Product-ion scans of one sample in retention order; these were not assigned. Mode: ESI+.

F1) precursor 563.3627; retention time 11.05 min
[70.099]=26.23
[151.075]=49.80
[177.169]=20.89
[179.069]=39.55
[180.074]=36.89
[181.120]=34.66
[197.080]=62.25
[205.196]=21.34
[279.072]=32.45
[388.243]=26.23
[391.204]=23.55
[415.250]=28.01
[448.261]=36.89
[503.338]=25.78
[560.394]=100.00
[560.487]=21.34
[561.398]=74.22
[561.494]=25.78

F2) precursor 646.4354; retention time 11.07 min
[165.057]=10.55
[207.139]=13.31
[223.096]=10.79
[234.149]=21.34
[241.109]=10.91
[246.148]=10.31
[280.157]=10.43
[283.123]=10.55
[305.096]=14.27
[320.146]=15.94
[422.175]=9.11
[474.284]=15.83
[534.312]=15.22
[585.394]=17.03
[586.413]=13.90
[587.405]=10.55
[644.413]=95.80
[646.427]=100.00

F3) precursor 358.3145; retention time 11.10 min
[94.065]=6.16
[95.067]=4.00
[120.044]=7.21
[135.118]=2.71
[145.105]=3.51
[149.133]=3.08
[162.090]=2.90
[191.128]=3.63
[204.137]=3.51
[247.239]=4.56
[264.055]=4.07
[265.252]=2.34
[274.214]=3.70
[356.259]=3.02
[358.310]=100.00

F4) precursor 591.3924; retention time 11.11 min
[97.094]=5.98
[177.094]=5.68
[239.183]=3.92
[259.137]=5.68
[263.236]=5.19
[311.304]=7.24
[367.127]=6.66
[368.133]=5.98
[437.165]=5.58
[479.262]=15.97
[556.466]=4.90
[588.390]=3.92
[588.422]=14.60
[588.508]=9.70
[589.323]=5.19
[589.395]=21.74
[589.508]=7.54
[591.387]=100.00

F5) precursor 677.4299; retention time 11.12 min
[205.086]=7.66
[279.081]=11.00
[312.291]=6.15
[361.228]=6.90
[393.161]=8.09
[435.210]=6.79
[449.209]=8.84
[487.273]=7.66
[505.285]=14.45
[506.280]=5.83
[547.289]=9.81
[565.295]=14.03
[577.529]=5.50
[617.406]=5.50
[624.793]=6.26
[674.461]=16.93
[675.478]=8.42
[677.428]=100.00

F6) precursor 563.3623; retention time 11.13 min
[151.075]=17.20
[179.071]=22.40
[180.076]=5.89
[181.121]=12.81
[197.083]=37.04
[234.151]=7.60
[239.086]=7.09
[276.124]=5.94
[279.082]=11.08
[391.205]=10.46
[448.262]=12.57
[449.271]=6.57
[451.228]=9.26
[503.336]=12.68
[560.393]=71.34
[560.454]=9.31
[561.393]=31.84
[563.355]=100.00

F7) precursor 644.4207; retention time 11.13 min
[207.135]=11.10
[229.120]=9.19
[234.147]=21.75
[256.133]=10.19
[262.142]=10.83
[274.146]=13.92
[280.156]=15.20
[302.137]=10.19
[320.145]=10.92
[416.205]=9.74
[472.267]=24.21
[474.289]=12.92
[477.319]=14.38
[534.307]=8.73
[584.390]=26.29
[586.407]=14.83
[641.448]=12.01
[644.413]=100.00

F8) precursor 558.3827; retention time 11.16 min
[135.083]=6.47
[177.086]=8.17
[181.123]=14.31
[193.121]=8.65
[208.132]=11.51
[216.105]=6.20
[223.137]=7.29
[236.133]=11.72
[295.190]=7.76
[334.125]=14.92
[335.128]=7.02
[336.144]=13.55
[369.231]=5.93
[413.289]=7.50
[446.256]=13.62
[447.250]=11.31
[448.266]=7.97
[558.377]=100.00

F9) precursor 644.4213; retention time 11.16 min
[205.085]=7.34
[216.139]=7.14
[223.097]=14.58
[234.146]=12.13
[262.141]=20.29
[280.149]=8.97
[305.148]=8.76
[320.151]=16.31
[472.267]=12.34
[474.279]=10.09
[477.317]=21.72
[478.323]=11.42
[532.290]=10.30
[584.398]=16.92
[586.408]=14.58
[641.443]=9.17
[642.453]=8.15
[644.414]=100.00

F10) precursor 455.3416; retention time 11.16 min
[100.077]=4.93
[153.054]=100.00
[154.059]=14.38
[171.065]=35.82
[172.069]=5.69
[203.092]=4.86
[283.189]=29.59
[284.194]=6.03
[285.126]=4.11
[303.265]=4.04
[314.026]=4.32
[358.312]=11.10
[413.270]=7.46
[414.276]=4.93
[455.337]=8.08

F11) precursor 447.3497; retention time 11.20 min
[121.098]=5.34
[151.075]=5.34
[162.103]=4.53
[173.130]=7.09
[187.035]=5.11
[190.092]=5.58
[192.145]=8.59
[255.096]=7.43
[335.216]=8.48
[411.231]=6.85
[445.286]=6.97
[447.345]=100.00

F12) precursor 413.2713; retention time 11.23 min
[189.171]=3.19
[302.142]=2.14
[315.158]=4.45
[397.346]=2.25
[411.275]=2.14
[411.304]=4.12
[411.344]=12.46
[413.266]=100.00

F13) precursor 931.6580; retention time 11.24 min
[171.066]=7.29
[365.196]=4.39
[477.320]=100.00
[478.322]=35.16
[479.326]=10.70

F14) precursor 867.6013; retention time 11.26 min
[153.055]=4.89
[171.064]=4.24
[305.174]=4.38
[365.197]=5.43
[474.360]=4.00
[477.319]=100.00
[478.323]=38.35
[479.326]=12.62
[865.621]=5.91

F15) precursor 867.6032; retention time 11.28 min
[153.057]=4.00
[365.193]=4.74
[474.354]=16.52
[475.358]=7.72
[477.319]=100.00
[478.321]=41.55
[479.324]=7.40
[865.617]=15.70

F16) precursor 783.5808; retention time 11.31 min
[393.297]=100.00
[394.301]=19.23
[395.305]=4.68
[413.266]=46.36
[414.271]=14.43

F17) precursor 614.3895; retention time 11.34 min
[105.033]=9.13
[149.024]=16.99
[249.041]=12.51
[263.059]=13.03
[301.000]=22.38
[311.257]=28.52
[319.011]=13.71
[326.980]=14.23
[339.018]=10.22
[344.990]=24.05
[346.986]=21.35
[372.186]=13.55
[428.747]=9.87
[457.117]=14.64
[569.244]=15.21
[571.239]=10.96
[612.882]=10.62
[614.383]=100.00

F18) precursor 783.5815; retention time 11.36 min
[301.143]=5.38
[391.282]=20.68
[392.288]=5.16
[393.298]=100.00
[394.303]=24.22
[413.266]=62.60
[414.270]=19.85
[415.276]=7.48

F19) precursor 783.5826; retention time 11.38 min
[149.024]=5.42
[285.167]=5.42
[301.140]=13.09
[302.140]=5.55
[381.176]=4.06
[391.283]=75.63
[392.286]=28.05
[393.297]=64.36
[394.300]=14.77
[396.299]=4.51
[397.292]=6.57
[413.267]=100.00
[414.269]=36.74
[415.302]=14.50
[779.582]=4.32

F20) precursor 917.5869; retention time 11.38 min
[203.104]=12.28
[259.171]=100.00
[260.172]=30.42
[521.263]=10.78
[525.513]=11.46
[529.448]=13.10
[531.459]=14.47
[532.456]=13.65
[565.249]=12.96
[579.254]=21.42
[580.264]=18.42
[607.255]=23.60
[625.220]=25.66
[627.235]=11.05
[639.282]=18.82
[640.282]=11.87
[803.482]=21.96
[917.576]=35.47

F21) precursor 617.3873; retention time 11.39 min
[105.034]=11.28
[149.025]=15.25
[265.050]=18.07
[281.071]=12.12
[293.084]=21.19
[300.999]=21.12
[321.003]=18.44
[326.983]=18.98
[344.991]=19.36
[372.184]=11.74
[372.687]=11.58
[457.114]=16.16
[561.286]=20.28
[569.242]=31.10
[614.385]=100.00
[614.884]=69.34
[615.384]=99.07
[615.883]=51.90

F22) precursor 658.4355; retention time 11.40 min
[166.055]=8.25
[201.130]=9.34
[219.140]=9.59
[228.138]=8.98
[246.150]=16.75
[247.151]=11.77
[256.132]=11.90
[274.146]=21.48
[292.153]=18.08
[293.154]=11.41
[374.161]=8.62
[426.263]=11.90
[433.208]=7.77
[486.284]=14.56
[571.455]=7.77
[598.410]=13.59
[656.876]=7.53
[658.431]=100.00

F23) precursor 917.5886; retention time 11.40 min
[259.169]=100.00
[260.174]=22.41
[413.263]=8.27
[503.251]=6.24
[524.492]=6.16
[531.458]=5.94
[565.233]=5.79
[579.262]=20.15
[606.247]=6.54
[607.258]=10.08
[625.219]=16.69
[626.208]=7.67
[627.217]=7.52
[639.279]=12.33
[640.293]=8.27
[643.248]=8.80
[887.559]=5.79
[917.577]=21.80

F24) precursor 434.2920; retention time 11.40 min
[129.073]=4.53
[131.085]=10.86
[132.089]=6.76
[142.995]=4.04
[149.024]=15.25
[151.087]=14.83
[173.133]=100.00
[174.135]=24.23
[185.134]=20.34
[199.146]=5.29
[255.211]=10.24
[256.211]=7.59
[391.289]=9.68
[434.287]=23.54

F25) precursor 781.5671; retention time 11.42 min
[301.142]=13.24
[391.284]=88.23
[392.286]=23.11
[413.268]=100.00
[414.271]=24.82
[415.273]=4.49

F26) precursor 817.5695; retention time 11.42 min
[149.020]=3.99
[301.146]=10.53
[413.266]=75.49
[414.269]=18.24
[415.276]=4.28
[427.284]=42.19
[428.290]=10.01
[429.244]=18.29
[430.240]=4.70
[430.290]=4.37
[431.238]=5.69
[431.298]=4.18
[466.223]=4.61
[538.257]=42.85
[539.265]=76.27
[540.268]=30.83
[541.272]=6.81
[817.563]=100.00

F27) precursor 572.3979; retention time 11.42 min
[175.111]=5.02
[202.123]=9.84
[220.135]=6.35
[248.129]=9.89
[249.132]=4.83
[266.144]=6.09
[288.123]=5.65
[317.179]=5.46
[348.142]=7.47
[349.152]=4.39
[400.245]=11.93
[401.250]=4.61
[460.268]=8.14
[461.276]=4.90
[477.369]=4.42
[512.370]=8.40
[569.425]=5.98
[572.393]=100.00

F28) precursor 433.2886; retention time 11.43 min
[100.077]=9.08
[131.085]=25.42
[132.091]=10.64
[151.084]=24.65
[159.117]=8.43
[167.033]=9.34
[173.133]=100.00
[174.133]=14.78
[185.134]=28.66
[193.092]=7.39
[255.217]=14.14
[323.117]=6.62
[391.283]=29.32
[392.288]=23.47
[395.310]=7.65
[417.369]=9.47
[430.377]=10.12
[433.284]=52.25

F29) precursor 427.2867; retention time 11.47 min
[203.106]=6.35
[261.158]=5.93
[415.147]=8.33
[425.265]=6.76
[427.282]=100.00

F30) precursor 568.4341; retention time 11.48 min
[174.127]=17.80
[175.110]=32.91
[193.121]=19.34
[202.123]=89.99
[220.135]=22.53
[230.117]=34.96
[248.129]=97.17
[249.129]=24.07
[266.141]=91.80
[288.118]=37.13
[317.172]=19.20
[348.143]=21.39
[378.265]=59.67
[400.243]=100.00
[460.267]=53.66
[476.364]=18.05
[512.372]=39.06
[568.427]=20.87

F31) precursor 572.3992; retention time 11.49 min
[175.111]=4.99
[202.123]=18.35
[203.125]=4.04
[220.133]=8.54
[230.118]=4.05
[248.129]=23.18
[249.133]=3.75
[266.140]=9.53
[288.121]=9.75
[317.173]=4.84
[348.143]=6.18
[400.246]=18.73
[401.248]=5.08
[460.267]=15.89
[461.272]=3.19
[512.372]=11.41
[513.375]=4.22
[572.394]=100.00

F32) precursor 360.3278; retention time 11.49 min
[191.178]=5.59
[360.323]=100.00

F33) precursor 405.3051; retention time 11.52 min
[113.135]=11.47
[114.135]=5.40
[127.148]=8.49
[128.155]=6.62
[141.137]=6.62
[149.024]=100.00
[150.027]=17.75
[167.037]=7.94
[261.153]=14.44
[275.165]=10.14
[279.157]=11.36
[280.163]=4.63
[293.170]=5.07
[345.284]=4.19
[403.314]=7.50
[405.307]=11.91

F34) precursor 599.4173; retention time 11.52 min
[123.113]=5.55
[183.114]=4.28
[197.137]=4.18
[313.306]=4.28
[355.255]=4.38
[574.592]=5.64
[579.434]=6.13
[579.491]=7.01
[596.499]=5.64
[596.575]=6.52
[597.309]=10.89
[597.378]=7.59
[597.510]=10.02
[597.609]=6.13
[599.414]=100.00

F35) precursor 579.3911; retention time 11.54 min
[111.113]=6.79
[229.118]=6.51
[311.299]=6.23
[312.297]=12.88
[421.252]=5.26
[427.719]=8.17
[531.471]=6.09
[563.459]=9.00
[577.293]=6.79
[577.374]=22.99
[577.526]=7.34
[579.385]=100.00

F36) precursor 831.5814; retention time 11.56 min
[301.144]=4.23
[413.267]=20.73
[414.264]=7.95
[427.283]=100.00
[428.286]=30.20
[429.287]=4.71
[441.298]=16.46
[442.305]=4.45

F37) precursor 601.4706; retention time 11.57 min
[128.078]=8.12
[136.074]=6.88
[138.138]=8.25
[157.101]=7.29
[163.088]=8.12
[181.114]=5.36
[217.125]=8.12
[276.161]=7.57
[389.247]=8.12
[585.511]=5.23
[598.476]=10.04
[598.517]=5.78
[599.414]=33.42
[599.520]=21.73
[601.462]=100.00

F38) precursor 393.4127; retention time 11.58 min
[149.024]=100.00
[150.029]=8.47
[167.037]=18.18
[168.040]=4.14
[391.186]=6.69
[391.286]=9.53

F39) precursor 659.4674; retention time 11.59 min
[223.146]=11.77
[269.195]=7.23
[274.149]=8.20
[307.201]=6.93
[331.192]=6.78
[333.142]=28.32
[334.130]=16.76
[353.204]=7.08
[375.190]=8.20
[381.276]=10.36
[382.277]=10.06
[417.272]=7.30
[547.338]=11.85
[577.458]=9.01
[599.445]=14.98
[657.362]=9.69
[657.435]=8.94
[659.459]=100.00

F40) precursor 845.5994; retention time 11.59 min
[427.282]=100.00
[428.286]=25.12
[439.286]=9.80
[441.297]=67.14
[442.302]=25.12
[843.540]=4.43
[845.601]=7.45

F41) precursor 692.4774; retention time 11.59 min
[109.102]=8.80
[182.076]=6.38
[228.085]=7.59
[284.152]=9.16
[302.152]=10.00
[368.283]=8.67
[375.292]=8.80
[413.269]=6.51
[520.320]=11.57
[580.336]=6.51
[632.448]=15.42
[633.447]=6.99
[634.453]=7.71
[689.521]=11.80
[690.446]=7.71
[690.519]=6.74
[690.597]=7.83
[692.469]=100.00

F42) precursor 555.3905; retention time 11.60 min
[105.074]=11.92
[107.084]=17.69
[109.101]=18.85
[111.123]=12.50
[135.081]=13.84
[137.132]=11.73
[165.094]=12.12
[179.182]=11.92
[181.198]=17.88
[235.248]=11.35
[291.299]=11.35
[367.251]=14.23
[371.196]=20.00
[535.460]=15.97
[536.450]=12.30
[552.510]=11.92
[553.403]=29.42
[555.385]=100.00

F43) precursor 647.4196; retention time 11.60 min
[135.093]=7.92
[175.106]=7.92
[187.084]=10.99
[201.003]=8.69
[235.129]=22.35
[236.137]=15.97
[253.138]=9.20
[263.128]=19.41
[393.228]=7.92
[427.277]=9.32
[475.271]=11.11
[535.293]=9.07
[587.387]=8.04
[628.616]=8.94
[643.936]=7.66
[645.402]=8.81
[645.489]=31.93
[647.415]=100.00

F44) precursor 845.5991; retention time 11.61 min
[315.154]=7.54
[427.282]=100.00
[428.282]=23.57
[429.289]=6.10
[431.353]=5.51
[439.285]=7.54
[440.286]=7.45
[441.298]=94.29
[442.299]=27.51
[443.307]=9.03
[843.532]=6.91

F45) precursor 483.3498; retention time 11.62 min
[163.147]=3.56
[175.148]=4.12
[309.128]=4.68
[315.147]=3.72
[325.212]=3.72
[423.322]=45.41
[424.323]=14.26
[440.260]=4.91
[441.299]=59.42
[442.298]=20.52
[443.312]=10.62
[480.333]=5.07
[480.469]=6.18
[481.253]=5.23
[481.299]=4.52
[481.366]=5.70
[481.448]=4.60
[483.344]=100.00

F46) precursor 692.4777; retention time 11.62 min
[157.102]=6.97
[169.126]=6.97
[228.088]=6.97
[340.216]=8.07
[349.223]=7.30
[386.211]=8.07
[450.282]=7.41
[476.405]=6.97
[520.329]=6.41
[521.322]=8.18
[580.333]=6.63
[632.457]=9.84
[633.452]=6.41
[688.669]=9.74
[689.502]=11.83
[689.558]=7.19
[690.515]=12.61
[692.468]=100.00

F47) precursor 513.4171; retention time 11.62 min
[157.104]=4.53
[313.211]=5.96
[415.310]=2.87
[470.468]=4.37
[494.480]=3.54
[494.531]=3.85
[509.446]=4.90
[510.509]=4.83
[511.235]=3.39
[511.360]=53.91
[511.492]=9.05
[513.411]=100.00

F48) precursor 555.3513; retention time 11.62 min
[107.050]=10.87
[109.101]=8.29
[123.076]=12.16
[125.093]=8.73
[135.119]=7.73
[137.095]=8.15
[149.059]=10.87
[165.163]=7.87
[167.081]=13.16
[195.208]=9.44
[232.171]=8.15
[237.109]=12.59
[303.230]=8.58
[553.287]=13.73
[553.379]=10.44
[553.434]=9.30
[553.536]=8.44
[555.345]=100.00

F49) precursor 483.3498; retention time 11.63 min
[109.101]=9.47
[170.046]=4.34
[176.154]=4.27
[224.127]=4.56
[315.163]=6.90
[353.174]=5.34
[423.323]=41.06
[424.329]=11.53
[425.333]=5.48
[440.291]=4.70
[441.297]=98.78
[442.300]=28.05
[443.305]=6.05
[463.802]=4.56
[480.212]=5.12
[481.263]=7.90
[481.443]=5.27
[483.346]=100.00

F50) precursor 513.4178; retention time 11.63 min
[133.085]=3.40
[145.097]=3.55
[163.077]=3.20
[175.150]=2.38
[232.133]=2.79
[313.220]=2.54
[413.274]=3.30
[510.262]=2.64
[510.507]=2.48
[511.269]=3.65
[511.359]=33.15
[511.482]=2.94
[513.412]=100.00

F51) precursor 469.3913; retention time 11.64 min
[187.147]=2.87
[197.083]=3.47
[215.883]=3.59
[259.244]=2.33
[317.233]=4.25
[427.237]=3.35
[427.283]=27.49
[428.287]=19.64
[428.342]=2.87
[429.368]=2.64
[437.063]=2.40
[445.332]=3.35
[449.347]=2.51
[467.340]=4.25
[467.413]=2.51
[469.386]=100.00

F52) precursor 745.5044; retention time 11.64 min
[277.152]=12.77
[295.159]=9.44
[300.154]=9.84
[318.173]=12.10
[379.234]=9.05
[380.232]=8.91
[399.228]=9.58
[407.289]=10.50
[469.346]=8.91
[491.339]=9.05
[530.350]=11.17
[573.347]=10.11
[663.503]=16.09
[685.471]=28.59
[686.479]=9.70
[742.568]=14.23
[743.574]=12.23
[745.497]=100.00

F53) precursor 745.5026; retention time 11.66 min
[260.134]=11.51
[301.156]=11.90
[313.267]=10.86
[333.213]=8.41
[379.222]=10.09
[380.215]=8.02
[410.188]=8.28
[441.295]=16.43
[491.346]=13.45
[573.353]=8.92
[574.363]=8.92
[663.499]=9.83
[682.069]=9.06
[685.470]=14.62
[687.523]=7.89
[729.516]=8.92
[743.550]=11.38
[745.498]=100.00

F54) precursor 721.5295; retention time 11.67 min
[247.133]=4.63
[282.286]=5.16
[308.297]=5.52
[313.264]=4.90
[423.316]=5.97
[423.365]=4.28
[449.322]=4.72
[465.361]=4.28
[517.387]=5.34
[659.453]=6.68
[663.497]=11.13
[704.581]=6.23
[707.583]=4.01
[717.500]=6.95
[717.558]=4.10
[718.438]=8.81
[719.481]=9.44
[721.522]=100.00

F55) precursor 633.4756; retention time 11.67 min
[109.062]=7.48
[139.119]=5.98
[223.143]=8.73
[233.142]=9.10
[269.152]=17.21
[306.112]=7.23
[353.211]=8.36
[354.237]=7.48
[363.281]=8.61
[381.285]=5.86
[561.288]=6.11
[577.456]=18.82
[579.551]=9.35
[591.442]=8.61
[630.448]=6.48
[631.421]=20.08
[631.583]=12.10
[633.469]=100.00

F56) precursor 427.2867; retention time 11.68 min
[163.075]=4.90
[173.041]=5.07
[385.236]=4.43
[425.361]=100.00
[427.283]=56.15

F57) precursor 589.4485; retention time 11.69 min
[119.092]=8.25
[123.115]=7.89
[156.073]=5.26
[193.045]=8.72
[215.173]=6.93
[219.109]=6.57
[367.119]=7.65
[424.333]=8.96
[479.260]=8.84
[480.260]=5.85
[569.417]=8.25
[570.407]=4.54
[586.273]=6.81
[586.401]=10.03
[586.519]=5.02
[587.430]=11.47
[587.519]=22.71
[589.443]=100.00

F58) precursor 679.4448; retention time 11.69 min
[193.084]=7.89
[215.068]=7.53
[217.082]=6.62
[239.094]=6.53
[265.138]=7.08
[279.088]=14.61
[305.173]=6.53
[318.135]=8.17
[405.133]=6.45
[441.313]=7.71
[477.305]=6.35
[561.346]=6.71
[617.408]=8.17
[619.414]=7.08
[676.473]=10.89
[677.424]=55.18
[677.496]=100.00
[679.439]=48.19

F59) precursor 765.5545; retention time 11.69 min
[209.119]=7.24
[221.116]=6.03
[236.143]=7.72
[237.113]=6.27
[245.082]=6.63
[265.113]=11.34
[266.105]=7.72
[283.121]=13.51
[289.214]=9.65
[343.164]=6.15
[349.165]=6.03
[382.174]=7.36
[441.299]=8.81
[492.343]=6.03
[687.421]=6.88
[761.504]=6.63
[763.457]=21.95
[765.548]=100.00

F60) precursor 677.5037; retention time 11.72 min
[187.076]=5.75
[193.086]=6.33
[209.079]=8.98
[221.074]=6.72
[233.080]=13.82
[239.092]=6.27
[251.089]=5.17
[257.092]=4.33
[279.084]=11.05
[280.090]=5.17
[445.378]=4.33
[505.270]=4.59
[617.397]=10.53
[674.461]=5.94
[674.556]=4.07
[675.458]=4.20
[675.542]=4.26
[677.496]=100.00

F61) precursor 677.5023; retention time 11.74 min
[142.057]=3.11
[147.112]=2.88
[193.086]=5.29
[221.082]=3.57
[233.075]=3.15
[235.097]=4.22
[237.072]=5.19
[239.088]=6.91
[251.091]=4.08
[279.083]=2.83
[293.172]=5.98
[617.407]=5.19
[621.367]=3.06
[662.555]=3.76
[674.450]=5.15
[675.459]=5.80
[675.558]=3.52
[677.495]=100.00

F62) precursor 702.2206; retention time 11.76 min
[207.034]=15.17
[223.064]=43.31
[225.044]=21.86
[281.051]=14.77
[285.009]=41.75
[299.063]=36.40
[300.059]=15.64
[341.019]=25.05
[355.071]=73.54
[356.072]=24.54
[359.028]=28.49
[371.103]=100.00
[372.102]=33.42
[373.097]=20.58
[429.091]=24.65
[431.087]=15.17
[445.120]=57.71
[446.118]=22.67

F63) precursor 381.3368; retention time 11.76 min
[267.117]=100.00
[289.127]=86.91
[363.201]=70.49
[379.299]=73.76

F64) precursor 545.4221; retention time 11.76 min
[109.099]=9.43
[111.120]=13.31
[124.094]=7.50
[125.078]=5.20
[149.048]=7.86
[163.148]=7.26
[215.106]=6.89
[292.167]=6.89
[308.255]=6.89
[333.167]=14.64
[347.195]=5.80
[419.283]=4.96
[525.378]=7.86
[525.465]=8.83
[543.297]=5.32
[543.388]=8.59
[543.458]=15.60
[545.415]=100.00

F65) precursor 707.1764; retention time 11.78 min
[223.063]=8.34
[225.050]=7.90
[266.998]=5.39
[281.053]=8.78
[285.008]=7.75
[299.062]=6.92
[300.060]=8.09
[301.058]=7.75
[355.071]=8.64
[356.069]=9.48
[357.067]=11.08
[361.026]=4.91
[371.100]=8.53
[372.100]=8.80
[373.098]=9.33
[431.087]=5.69
[447.117]=5.78
[707.167]=100.00

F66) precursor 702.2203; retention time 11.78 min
[149.045]=13.79
[223.063]=40.84
[224.064]=17.99
[225.043]=21.11
[266.997]=19.25
[281.052]=22.74
[285.010]=27.37
[297.083]=19.81
[299.064]=34.84
[355.070]=66.99
[356.070]=24.93
[359.026]=24.67
[371.101]=100.00
[372.101]=34.79
[373.097]=21.25
[429.088]=28.37
[445.120]=50.54
[446.119]=17.36

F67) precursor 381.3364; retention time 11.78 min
[213.199]=8.17
[243.109]=7.41
[271.228]=4.85
[379.302]=10.09
[381.333]=100.00

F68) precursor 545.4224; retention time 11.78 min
[124.088]=17.18
[125.053]=6.96
[125.093]=6.85
[128.150]=6.40
[130.160]=6.06
[163.069]=5.73
[229.124]=4.82
[293.132]=9.43
[373.391]=10.77
[399.686]=6.73
[484.531]=7.18
[542.465]=4.27
[543.383]=18.97
[543.455]=15.38
[545.417]=100.00

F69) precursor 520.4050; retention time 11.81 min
[107.086]=8.44
[121.067]=7.40
[121.100]=11.17
[137.136]=7.79
[152.111]=7.53
[191.137]=10.65
[250.146]=28.71
[278.141]=11.56
[299.062]=11.82
[349.246]=8.31
[397.298]=9.74
[455.347]=7.92
[503.449]=12.47
[517.299]=7.66
[517.380]=9.48
[517.442]=8.44
[518.377]=11.04
[520.399]=100.00

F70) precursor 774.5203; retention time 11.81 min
[205.195]=10.19
[217.073]=8.73
[259.089]=10.05
[277.108]=29.69
[288.162]=12.08
[306.173]=15.28
[307.223]=12.23
[334.163]=20.09
[351.182]=14.55
[354.346]=9.31
[374.152]=9.46
[391.201]=12.23
[600.361]=11.06
[714.496]=21.98
[718.476]=9.03
[752.019]=9.17
[772.494]=28.96
[774.510]=100.00

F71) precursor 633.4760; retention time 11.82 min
[121.062]=1.74
[145.100]=1.76
[155.067]=1.85
[156.073]=1.76
[167.079]=1.29
[170.090]=2.01
[171.063]=1.72
[199.091]=1.62
[200.103]=1.66
[201.135]=1.27
[213.144]=1.93
[259.116]=1.62
[407.200]=1.39
[548.358]=1.29
[617.579]=1.79
[630.517]=1.66
[631.456]=1.64
[633.470]=100.00

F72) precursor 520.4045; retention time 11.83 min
[128.157]=8.73
[136.114]=6.44
[149.098]=9.94
[176.109]=6.22
[191.106]=22.27
[204.139]=11.46
[205.141]=6.44
[208.131]=6.44
[250.142]=34.28
[251.146]=13.21
[275.177]=6.01
[278.134]=15.83
[296.156]=8.18
[362.265]=6.33
[397.302]=8.40
[518.373]=9.39
[518.444]=9.61
[520.399]=100.00

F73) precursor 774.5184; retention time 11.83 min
[231.096]=11.03
[233.118]=9.92
[250.117]=9.07
[260.166]=15.20
[277.109]=12.87
[295.116]=9.92
[303.183]=9.56
[309.242]=9.44
[334.167]=32.10
[335.169]=13.60
[358.309]=9.19
[443.312]=10.54
[490.236]=10.30
[542.333]=9.92
[714.485]=16.30
[715.486]=8.95
[772.498]=41.19
[774.510]=100.00

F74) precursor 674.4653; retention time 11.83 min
[215.083]=31.01
[239.090]=35.28
[294.129]=48.44
[295.136]=33.72
[310.203]=23.25
[326.176]=24.41
[335.218]=43.41
[421.263]=43.02
[422.255]=50.39
[447.766]=25.59
[456.290]=29.83
[477.315]=23.25
[655.523]=25.98
[671.481]=39.92
[671.843]=24.41
[672.443]=51.17
[672.535]=46.51
[674.461]=100.00

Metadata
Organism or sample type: Cyanobacteria
Instrument: maXis
Preparation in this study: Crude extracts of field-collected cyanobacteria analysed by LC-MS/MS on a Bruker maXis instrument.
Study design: A crude extract library of field-collected marine cyanobacteria from Panama and the Red Sea, profiled by LC-MS/MS for natural product discovery. Each run is a different field collection, with no designed comparison between groups.
Material: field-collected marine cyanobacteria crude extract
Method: maXis LC-MS/MS
Study: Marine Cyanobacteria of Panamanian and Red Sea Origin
